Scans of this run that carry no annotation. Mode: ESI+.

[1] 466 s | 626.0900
    240.1080:100
    260.0746:21
    524.1619:8
    323.1071:7
    241.1096:6
    463.1738:5
    110.0707:5
    505.7968:5
    196.0812:5
    506.8216:5

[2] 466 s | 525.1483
    479.1415:100
    321.0841:70
    461.1310:63
    365.1102:52
    405.1049:50
    347.0995:50
    279.0738:50
    333.0836:23
    480.1443:23
    351.0943:22

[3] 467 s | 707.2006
    524.1640:100
    525.1674:25
    278.0545:17
    482.1544:9
    626.1938:7
    644.2054:7
    332.0654:7
    296.0655:5
    260.0445:3
    642.1866:3

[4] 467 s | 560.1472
    479.1415:100
    405.1054:64
    365.1103:49
    347.0992:44
    321.0839:40
    279.0735:33
    480.1450:27
    542.1360:19
    387.0932:12
    366.1128:11

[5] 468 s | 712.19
    628.2404:100
    546.1436:41
    666.1910:29
    667.1902:13
    626.2233:12
    547.1466:10
    92.0392:7
    342.0484:7
    300.0340:5
    372.0579:5

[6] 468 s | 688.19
    524.1642:100
    522.1492:21
    642.1893:17
    278.0548:11
    626.1970:8
    482.1540:6
    523.1527:6
    332.0649:6
    643.1899:5
    644.2105:5

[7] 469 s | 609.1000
    240.1081:100
    241.1111:64
    196.0821:16
    242.1129:11
    197.0859:6
    222.0976:5
    223.1010:3

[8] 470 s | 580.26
    140.0677:100
    446.8619:46
    428.8517:46
    466.9566:44
    388.9807:18
    464.8719:15
    484.9709:10
    466.8198:10
    467.9639:9
    429.8534:8

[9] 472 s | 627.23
    627.2292:100
    110.0711:39
    371.7014:26
    479.1454:25
    262.0909:25
    535.7834:23
    479.8065:22
    254.9108:22
    386.8964:21
    482.2876:21

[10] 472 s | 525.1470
    479.1414:100
    321.0841:74
    461.1304:61
    365.1104:47
    405.1049:47
    279.0739:45
    347.0998:42
    351.0942:24
    480.1451:21
    333.0838:21

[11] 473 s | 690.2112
    524.1647:100
    525.1664:25
    278.0551:15
    522.1519:6
    350.8939:6
    482.1527:5
    260.0447:5
    644.1906:5
    197.1004:5
    309.0548:4

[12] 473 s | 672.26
    240.1080:100
    418.1543:27
    606.2615:19
    622.2534:16
    402.1597:14
    241.1111:12
    626.7474:10
    623.2603:10
    580.0840:6
    240.0850:5

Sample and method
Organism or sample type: Nostoc punctiforme
Instrument: Q Exactive
Preparation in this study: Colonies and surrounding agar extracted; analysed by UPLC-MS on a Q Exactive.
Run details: genotype: pks2 knockout; strain: ATCC 29133 (PCC 73102); extract: colony and surrounding agar
Study: Nostoc punctiforme ATCC 29133
